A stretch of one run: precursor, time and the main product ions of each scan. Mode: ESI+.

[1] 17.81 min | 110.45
51.0216:17  55.0533:11  55.9339:88  56.9411:18  57.9338:24  58.0642:100  59.0698:22  59.0720:30  62.9278:18  65.0378:15
72.9357:41  77.0371:26  81.9368:83  91.0524:20

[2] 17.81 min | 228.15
58.0653:64  91.0524:96  93.0675:59  105.0679:100  107.0472:68  117.0671:65  119.0838:90  129.0682:63  131.0824:70  143.0837:65
145.0975:62  146.0562:75  146.0596:89  179.0257:100

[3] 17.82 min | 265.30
105.0679:100  105.0708:90  109.0640:59  119.0838:84  121.0621:61  129.0666:59  131.0856:66  133.0993:62  143.0837:80  157.0956:67
157.1008:82  169.0989:74  171.1149:66  171.1185:62

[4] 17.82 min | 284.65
105.0693:93  107.0849:63  109.0625:69  119.0854:100  131.0840:78  132.0648:70  143.0803:86  143.0837:83  145.0975:91  145.1008:83
147.0777:64  157.0991:79  160.0585:64  161.0957:66

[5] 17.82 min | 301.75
105.0665:63  107.0820:67  109.0625:52  119.0823:74  119.0854:72  131.0840:56  143.0803:56  143.0837:100  145.0992:70  155.0838:55
157.0973:65  159.1133:58  161.0939:56  199.1141:60

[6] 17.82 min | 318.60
105.0679:45  105.0708:47  107.0835:45  107.0864:45  119.0854:52  121.0621:50  157.0973:59  157.1008:46  187.1114:50  197.1321:48
199.1141:47  210.0285:49  210.0325:100  210.0386:99

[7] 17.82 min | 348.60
105.0665:80  109.0625:84  119.0854:100  135.0777:82  143.0870:72  145.0975:65  145.1008:68  161.0939:65  169.1007:76  171.1149:69
173.0947:97  187.1095:66  199.1101:66  329.1834:72

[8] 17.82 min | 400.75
105.0679:81  119.0854:99  135.0777:81  149.0919:83  149.0953:78  161.0939:84  173.0966:81  373.1873:100  375.1860:81  381.1923:79
387.1801:82  387.1911:79  389.1660:85  389.1965:78

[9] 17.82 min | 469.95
120.0802:12  131.1162:15  190.0960:100  271.1996:14  444.2932:12  444.3080:20  444.3140:18  460.2900:36  463.2737:28  463.2857:48
463.2918:48  463.3039:15  464.2804:15  464.2895:16

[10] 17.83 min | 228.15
91.0524:83  93.0675:48  105.0679:100  107.0486:43  115.0526:47  119.0838:78  128.0590:48  129.0698:54  131.0824:48  143.0820:54
145.0975:58  145.1008:45  146.0579:56  179.0257:68

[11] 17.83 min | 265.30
81.0699:66  102.0535:61  105.0665:100  105.0693:93  107.0820:65  119.0823:72  129.0682:57  131.0824:79  143.0836:90  145.0975:70
157.0991:71  159.1132:59  169.1007:72  173.0947:61

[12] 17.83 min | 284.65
93.0675:57  105.0665:100  119.0838:71  131.0840:73  132.0647:63  135.0794:60  141.0672:76  143.0836:75  145.0975:76  157.0991:60
159.1168:65  160.0585:57  161.0939:66  171.0781:60

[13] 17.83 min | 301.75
105.0665:69  105.0693:85  107.0849:71  119.0838:100  133.0977:75  135.0777:65  141.0656:67  143.0820:59  145.0975:87  157.0991:98
183.1156:60  195.1149:56  201.1239:62  209.1240:61

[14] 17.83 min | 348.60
105.0679:85  119.0838:88  121.0637:84  123.0785:71  133.0993:82  145.0992:77  149.0953:73  157.0973:100  159.0814:74  171.1130:70
173.0947:77  199.1101:72  329.1884:74  345.1755:70

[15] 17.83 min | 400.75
109.0610:91  109.0640:100  109.0977:75  119.0853:81  123.0754:78  135.0777:88  145.0975:75  151.0714:83  373.1601:81  375.2322:79
377.1601:75  387.1745:90  387.1883:75  389.1799:77

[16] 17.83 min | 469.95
120.0802:12  131.1146:13  190.0960:100  191.1000:11  441.1296:13  444.3051:13  444.3169:12  460.2869:37  463.2676:18  463.2797:39
463.2857:48  463.3038:14  464.2834:12  464.2925:13

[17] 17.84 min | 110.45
51.0216:12  55.0533:10  55.9339:88  56.9411:15  57.9337:23  58.0642:100  59.0709:30  62.9267:15  65.0378:13  72.9357:34
77.0371:34  81.9355:75  91.0510:17  91.0537:17

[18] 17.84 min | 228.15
79.0512:42  79.0537:44  91.0524:82  93.0688:47  105.0679:100  117.0656:50  119.0838:73  128.0590:52  129.0666:53  131.0824:55
143.0836:54  145.0992:51  157.0991:46  179.0257:56

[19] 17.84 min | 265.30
105.0665:93  105.0693:90  107.0835:60  119.0838:92  129.0666:65  131.0824:70  143.0836:84  143.0870:64  145.1008:72  155.0820:66
157.0973:100  159.0778:64  171.1148:67  173.0910:67

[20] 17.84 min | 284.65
105.0679:94  107.0835:78  119.0823:100  131.0840:73  132.0647:71  135.0761:79  143.0836:75  145.0992:81  157.0973:88  159.0760:76
160.0585:72  161.0939:92  173.0966:77  187.1095:78

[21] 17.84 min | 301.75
105.0679:67  107.0835:63  119.0869:54  121.0637:55  131.0840:54  135.0794:52  141.0639:67  141.0672:100  143.0836:69  145.0992:66
157.0991:65  159.1132:61  171.1130:64  187.1114:52

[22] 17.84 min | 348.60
105.0679:62  107.0849:75  119.0838:64  121.0652:63  131.0824:71  133.0977:100  133.1009:60  135.0777:66  145.1008:73  173.0929:59
329.1681:72  329.1808:71  329.1859:68  339.1560:65

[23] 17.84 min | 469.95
120.0786:11  131.1162:11  172.1319:10  190.0960:100  191.0980:12  271.2018:10  441.1355:14  444.3080:7  447.1683:7  459.1431:14
460.2899:36  461.2965:7  463.2857:34  464.2834:8

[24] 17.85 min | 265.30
91.0537:71  105.0680:93  105.0708:79  119.0839:100  131.0841:89  133.0994:72  143.0837:92  145.1009:77  155.0856:81  157.0957:69
157.0992:97  169.0972:69  169.1008:81  199.1082:67

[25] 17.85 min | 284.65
105.0680:100  131.0841:58  132.0632:61  133.0994:59  143.0837:72  143.0871:57  145.0992:86  145.1043:62  157.0957:64  169.1008:63
171.1149:61  173.0911:56  173.0948:65  199.1102:61

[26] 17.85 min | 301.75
105.0680:59  107.0835:59  119.0824:55  121.0638:56  123.0786:50  135.0795:58  141.0657:88  141.0690:100  143.0821:72  145.0959:49
145.0992:57  147.0795:51  159.0762:57  183.1138:47

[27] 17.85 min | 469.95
120.0787:12  131.1147:13  190.0961:100  191.1001:11  441.1328:21  441.1387:21  459.1374:15  459.1464:14  459.1524:13  460.2842:22
460.2903:31  460.2963:26  463.2860:39  463.2981:18

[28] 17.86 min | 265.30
105.0680:100  119.0839:68  119.0870:60  129.0683:62  131.0825:63  143.0804:67  143.0837:64  145.0992:64  155.0856:55  157.0992:75
159.0797:52  159.1133:70  169.1008:54  171.1149:56

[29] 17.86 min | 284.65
105.0680:97  107.0850:70  119.0824:100  131.0825:81  132.0616:66  132.0648:69  133.1010:74  143.0854:85  145.0975:99  145.1009:85
157.1009:69  160.0604:64  161.0940:66  167.0841:72

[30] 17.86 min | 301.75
105.0680:66  105.0708:54  119.0839:66  135.0778:53  141.0690:100  143.0821:60  145.0992:58  157.0957:54  157.1009:53  159.0832:55
159.1151:53  161.0940:54  187.1096:57  299.1572:53

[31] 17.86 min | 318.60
105.0680:52  107.0821:40  119.0824:61  121.0607:40  135.0795:37  143.0871:38  145.0992:55  147.0761:46  157.0974:51  159.1151:40
173.0930:37  187.1115:41  209.1323:41  210.0367:100

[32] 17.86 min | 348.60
72.0798:100  107.0835:54  119.0824:59  123.1144:67  135.0778:56  135.0811:54  145.0992:50  161.0958:51  173.0967:53  207.0868:49
276.0812:49  329.1938:47  339.1459:47  339.1511:57

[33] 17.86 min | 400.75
109.0611:71  119.0854:76  133.0994:100  135.0778:77  149.0937:83  157.1009:72  159.1169:76  173.0948:73  199.1122:73  207.0989:75
373.1332:72  385.2021:72  387.1748:89  387.1803:74

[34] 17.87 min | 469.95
120.0787:10  131.1179:10  172.1283:6  190.0961:100  191.1001:10  207.0908:5  271.1974:10  441.1358:19  442.1418:5  459.1434:15
460.2932:29  461.2878:11  463.2890:35  464.2807:8

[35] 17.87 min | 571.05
513.2264:83  515.1906:78  515.2129:94  517.1969:81  517.2128:79  521.2308:78  525.2417:81  529.2002:92  531.2271:100  531.2368:85
532.2242:77  533.2125:85  539.1778:90  545.1992:86

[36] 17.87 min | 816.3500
73.0257:46  645.2083:29  647.2354:36  664.3734:100  664.3806:93  664.3951:33  665.3580:30  665.3689:39  669.3329:90  669.3474:48
670.3321:32  670.3539:32  677.2304:32  685.3102:31

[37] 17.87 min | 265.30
105.0679:80  119.0823:73  121.0621:54  129.0698:54  131.0824:74  131.0856:77  133.1009:58  143.0836:100  145.0992:83  157.0991:90
159.1115:68  171.1149:61  173.0947:54  199.1061:54

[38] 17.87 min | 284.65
105.0679:100  105.0708:65  107.0835:86  119.0838:80  131.0824:76  132.0631:73  135.0777:62  145.0992:69  157.0991:58  159.1150:58
160.0567:62  160.0603:57  171.1167:58  173.0966:68

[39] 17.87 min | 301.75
93.0675:41  105.0665:45  119.0838:53  123.0770:39  131.0840:46  133.0993:44  135.0794:38  141.0672:100  143.0853:37  145.0975:55
145.1008:38  157.0991:49  161.0903:38  201.0960:40

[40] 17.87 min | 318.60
105.0665:60  107.0835:46  119.0823:57  119.0853:55  131.0840:46  135.0761:46  135.0810:45  145.1008:51  157.0973:51  157.1026:44
169.0989:44  210.0305:46  210.0366:100  211.1102:44

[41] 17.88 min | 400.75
107.0835:92  109.0610:84  123.0786:87  135.0810:89  145.0958:79  147.0777:81  161.0939:100  173.0966:83  207.0887:96  207.0907:96
207.0947:88  281.0979:81  281.1144:91  377.1519:81

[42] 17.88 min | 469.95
120.0771:8  131.1178:10  172.1301:7  190.0960:100  191.1000:9  207.0887:7  271.1972:9  441.1355:15  459.1401:10  460.2839:28
461.2935:7  463.2615:10  463.2887:35  464.2895:10

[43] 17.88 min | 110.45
51.0216:13  55.0533:10  55.9339:85  56.9411:16  57.9337:24  58.0642:100  59.0720:30  62.9267:12  65.0367:15  72.9357:34
77.0384:22  79.0525:11  81.9368:77  91.0537:24

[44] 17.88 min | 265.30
81.0699:54  105.0679:100  119.0823:84  121.0621:51  129.0666:56  131.0824:70  143.0820:74  143.0853:70  145.0992:64  157.0991:84
159.1133:67  169.1007:60  171.1167:55  199.1081:53

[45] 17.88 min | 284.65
105.0679:92  119.0823:80  131.0840:100  132.0615:99  132.0664:78  135.0761:63  143.0820:73  145.0941:66  145.1008:82  157.0991:100
159.1168:64  161.0939:89  183.1137:64  185.1272:66

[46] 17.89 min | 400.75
109.0625:39  121.0621:44  145.1008:42  157.1008:40  159.0796:38  171.1149:41  207.0887:100  207.0927:80  211.1082:43  241.1214:44
281.0979:46  281.1120:43  383.1601:43  399.1777:49

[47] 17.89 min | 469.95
120.0771:10  131.1162:12  172.1338:7  190.0960:100  191.1000:8  207.0907:4  271.1995:9  441.1325:12  459.1491:9  460.2899:32
461.2935:8  463.2525:5  463.2887:47  464.2834:9

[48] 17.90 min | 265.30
91.0537:63  102.0521:64  105.0665:86  105.0708:96  119.0838:99  129.0666:65  131.0825:90  131.0857:73  143.0837:95  145.1009:64
155.0838:62  157.0991:100  159.1168:66  161.0939:59

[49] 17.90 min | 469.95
120.0787:8  131.1162:10  172.1320:7  190.0960:100  191.1000:8  271.1996:8  441.1356:6  460.2720:8  460.2901:28  461.2876:6
461.2936:7  463.2677:6  463.2888:36  464.2896:8

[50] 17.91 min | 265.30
91.0524:64  102.0521:73  105.0694:94  119.0838:100  128.0606:67  131.0857:69  143.0820:69  143.0854:73  145.0975:56  145.1009:69
157.0974:74  157.1009:64  171.0800:57  185.0910:53

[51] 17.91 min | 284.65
91.0524:88  105.0665:86  105.0694:87  119.0823:87  119.0854:98  131.0825:79  132.0648:100  143.0870:94  145.0992:83  157.0974:89
159.0796:81  159.1133:79  175.1102:88  203.0798:91

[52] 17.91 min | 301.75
91.0537:64  105.0694:52  109.0625:41  119.0838:51  131.0841:48  141.0689:100  143.0837:47  145.0992:47  157.1026:47  159.1168:42
161.0939:41  169.0989:42  211.1102:40  213.1283:48

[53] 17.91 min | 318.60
105.0694:68  108.0780:98  108.0810:100  126.0887:65  131.0841:50  135.0778:48  136.0733:64  136.0766:48  150.0878:76  150.0930:73
168.0982:84  178.0859:56  211.1102:55  303.1698:48

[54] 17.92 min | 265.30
81.0673:86  91.0523:60  105.0664:100  119.0822:98  131.0840:87  143.0819:68  143.0853:61  145.0957:70  155.0837:64  157.0955:66
157.1008:77  159.0778:73  159.1150:61  173.0928:60

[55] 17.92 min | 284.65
91.0523:71  105.0679:87  119.0822:100  121.0621:64  129.0682:66  132.0631:67  135.0777:64  143.0836:74  145.1008:81  157.1008:75
161.0974:63  168.1017:72  173.0947:77  203.0797:69

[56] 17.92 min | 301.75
91.0510:50  91.0550:63  119.0822:72  119.0853:55  131.0824:46  133.0993:58  141.0689:100  145.0991:49  149.0935:47  150.0894:53
157.0990:50  171.1148:48  173.0928:61  213.1241:51

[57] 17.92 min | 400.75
109.0625:5  119.0822:5  145.0991:6  153.1005:6  207.0906:100  208.0939:14  259.1387:5  375.2348:6  387.1689:6  387.1827:12
387.1910:18  387.2048:7  393.1976:6  393.2032:6

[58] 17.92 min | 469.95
120.0786:8  120.0817:9  131.1161:9  190.0959:100  191.0999:10  271.1995:10  271.2041:10  460.2868:32  460.2928:34  461.2903:8
461.2964:8  463.2675:9  463.2856:36  464.2924:7

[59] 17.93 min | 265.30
91.0510:62  105.0679:100  119.0838:84  129.0682:64  131.0824:76  131.0856:74  133.0977:66  143.0802:69  143.0836:96  145.0991:95
157.0973:69  157.1008:86  169.1007:65  171.1166:72

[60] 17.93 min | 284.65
105.0679:100  105.0707:91  108.0809:79  119.0822:84  129.0682:80  131.0840:73  132.0647:97  133.0993:91  143.0802:77  143.0836:74
145.0974:90  157.1008:84  171.1166:83  173.0928:76

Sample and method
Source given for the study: Water
Sample: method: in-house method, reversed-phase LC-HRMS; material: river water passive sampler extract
